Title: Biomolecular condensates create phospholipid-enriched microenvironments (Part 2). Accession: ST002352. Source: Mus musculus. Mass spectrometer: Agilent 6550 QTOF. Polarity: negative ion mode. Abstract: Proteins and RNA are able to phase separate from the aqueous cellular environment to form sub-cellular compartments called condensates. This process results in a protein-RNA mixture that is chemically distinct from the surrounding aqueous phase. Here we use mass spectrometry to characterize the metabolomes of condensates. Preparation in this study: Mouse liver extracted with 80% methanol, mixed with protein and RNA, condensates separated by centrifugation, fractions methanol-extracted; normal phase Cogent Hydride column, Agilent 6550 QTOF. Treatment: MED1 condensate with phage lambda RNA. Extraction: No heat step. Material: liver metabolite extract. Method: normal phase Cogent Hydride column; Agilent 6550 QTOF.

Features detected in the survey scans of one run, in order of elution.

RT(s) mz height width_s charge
72 235.954 3.5e4 24 -
72 317.035 2.9e4 8 -
72 422.229 2.3e4 5 -
72 416.088 2.0e4 10 -
72 699.020 1.7e4 72 -
72 485.010 1.5e4 8 -
72 235.998 1.3e4 18 -
72 612.023 1.3e4 31 -
72 692.024 1.3e4 25 -
72 833.029 1.2e4 46 -
74 245.011 4.4e4 13 -
74 435.083 3.4e4 12 -
74 431.088 2.3e4 15 -
74 135.971 2.1e4 20 -
74 126.905 1.9e4 13 -
74 167.002 1.8e4 15 -
74 385.102 1.6e4 5 -
74 122.976 1.5e4 10 -
74 775.027 1.4e4 20 -
74 349.097 1.3e4 4 -
74 421.010 1.3e4 7 -
74 332.012 1.3e4 12 -
74 843.030 1.2e4 17 -
74 859.032 1.2e4 23 -
74 132.954 4.3e4 33 -
74 89.025 2.5e4 20 -
74 183.004 2.2e4 6 -
74 173.057 2.0e4 14 -
74 196.997 1.8e4 8 -
74 351.011 1.6e4 36 -
74 795.026 1.5e4 40 -
74 138.891 1.5e4 17 -
74 837.030 1.3e4 26 -
74 630.023 1.3e4 13 -
74 877.031 1.3e4 14 -
74 586.021 1.2e4 9 -
74 648.023 1.1e4 7 -
75 117.019 3.1e4 20 -
75 328.170 2.3e4 31 -
75 519.012 1.7e4 82 -
75 302.013 1.5e4 29 -
75 566.019 1.3e4 7 -
75 606.021 1.3e4 10 -
75 883.031 1.2e4 10 -
75 488.017 1.2e4 10 -
75 594.020 1.2e4 11 -
76 714.300 3.8e4 5 -
76 636.277 3.5e4 5 -
76 608.246 3.4e4 4 -
76 664.308 2.0e4 4 -
76 547.013 1.7e4 71 -
76 1209.543 1.6e4 6 -
76 352.009 1.5e4 40 -
76 815.029 1.5e4 47 -
76 596.023 1.3e4 7 -
76 307.103 1.3e4 9 -
77 818.488 4.0e4 6 -
77 809.563 4.0e4 6 1
77 294.987 3.9e4 168 -
77 935.310 3.8e4 7 1
77 212.984 2.7e4 12 -
77 132.923 2.5e4 37 -
77 1195.527 2.3e4 8 1
77 517.007 2.2e4 27 -
77 820.489 1.9e4 4 -
77 264.995 1.6e4 35 -
77 469.011 1.6e4 48 -
77 725.020 1.5e4 58 -
77 319.001 1.5e4 16 -
77 272.002 1.4e4 34 -
77 933.036 1.3e4 4 -
77 393.006 1.3e4 17 -
77 915.036 1.3e4 11 -
77 644.023 1.2e4 5 -
77 895.031 1.1e4 8 -
78 100.934 3.0e4 37 -
78 242.990 2.4e4 20 -
78 485.004 2.1e4 62 -
78 455.009 2.0e4 101 -
78 931.038 1.9e4 5 -
78 280.989 1.9e4 17 -
78 535.003 1.9e4 9 -
78 803.009 1.8e4 4 -
78 225.001 1.6e4 33 -
78 385.008 1.5e4 13 -
78 292.014 1.5e4 21 -
78 635.019 1.3e4 15 -
79 129.019 4.1e4 16 -
79 621.305 3.7e4 5 -
79 495.303 2.3e4 4 -
79 405.009 2.1e4 26 -
79 623.304 2.0e4 4 -
79 698.287 2.0e4 4 -
79 452.998 1.9e4 19 -
79 305.008 1.8e4 15 -
79 407.008 1.7e4 30 -
79 579.014 1.6e4 26 -
79 190.998 1.5e4 8 -
79 331.000 1.3e4 11 -
79 218.007 1.2e4 16 -
79 402.008 1.2e4 6 -
79 624.021 1.1e4 13 -
80 564.344 4.1e4 6 -
80 481.222 3.0e4 5 -
80 435.002 2.6e4 69 -
80 207.007 2.2e4 19 -
80 394.995 1.6e4 37 -
80 471.007 1.5e4 55 -
80 479.011 1.5e4 63 -
80 299.004 1.2e4 7 -
81 595.449 3.4e4 5 -
81 585.536 1.6e4 25 -
81 571.520 1.6e4 23 -
81 419.008 1.6e4 77 -
81 289.004 1.5e4 46 -
81 222.950 1.4e4 10 -
81 301.007 1.2e4 10 -
82 402.997 2.1e4 14 -
82 501.442 2.1e4 4 -
82 529.474 1.7e4 8 -
82 525.018 1.6e4 72 -
82 515.458 1.6e4 5 -
82 557.505 1.6e4 9 -
82 613.568 1.6e4 24 -
82 501.013 1.5e4 69 -
82 275.022 1.3e4 17 -
83 599.476 3.8e4 5 -
83 419.230 3.0e4 5 -
83 603.259 1.5e4 4 -
84 337.143 4.4e4 5 -
84 426.216 2.7e4 9 -
84 477.004 1.6e4 55 -
84 353.006 1.6e4 15 -
86 138.020 4.0e4 5 -
86 397.332 3.0e4 4 -
86 391.254 2.3e4 5 -
86 292.995 1.8e4 13 -
86 527.317 1.5e4 18 -
86 775.024 1.3e4 27 -
87 369.301 3.8e4 5 -
87 355.285 3.5e4 4 -
87 374.302 3.2e4 4 -
87 389.246 2.8e4 5 -
87 566.020 1.1e4 6 -
88 309.171 4.4e4 5 -
88 341.270 4.4e4 6 -
88 327.254 3.1e4 6 -
88 121.030 2.7e4 7 -
88 253.051 2.7e4 5 -
88 307.003 1.8e4 33 -
88 94.925 1.8e4 20 -
88 317.005 1.6e4 14 -
88 213.056 1.5e4 5 -
88 777.025 1.2e4 16 -
89 313.239 4.1e4 8 -
89 299.223 2.3e4 7 -
89 397.003 1.7e4 49 -
89 270.005 1.3e4 9 -
89 805.025 1.1e4 6 -
90 285.207 2.8e4 7 -
90 385.295 2.4e4 4 -
90 351.227 2.1e4 4 -
90 349.213 1.7e4 5 -
90 271.192 1.6e4 5 -
90 262.999 1.4e4 42 -
90 813.026 1.1e4 14 -
91 388.298 2.7e4 4 -
91 218.965 2.2e4 16 -
91 326.027 1.8e4 9 -
91 320.997 1.8e4 9 -
91 257.176 1.7e4 4 -
91 325.001 1.7e4 72 -
91 379.003 1.6e4 71 -
91 327.217 1.4e4 5 -
91 126.905 1.3e4 12 -
91 641.599 1.3e4 12 -
91 500.017 1.1e4 6 -
92 465.298 4.4e4 3 -
92 404.293 2.9e4 11 -
92 375.983 2.6e4 24 -
92 352.999 2.4e4 15 -
92 190.996 1.6e4 9 -
92 274.998 1.6e4 26 -
92 627.582 1.4e4 12 -
92 416.017 1.3e4 27 -
92 331.004 1.3e4 10 -
92 655.614 1.3e4 7 -
92 234.006 1.2e4 6 -
92 789.028 1.1e4 11 -
92 845.026 1.1e4 13 -
93 437.138 4.3e4 7 -
93 307.102 1.8e4 53 -
93 280.992 1.8e4 5 -
93 649.017 1.5e4 30 -
93 329.233 1.4e4 5 -
93 154.999 1.4e4 6 -
93 599.551 1.3e4 23 -
93 508.034 1.3e4 8 -
93 320.004 1.2e4 14 -
93 314.011 1.2e4 16 -
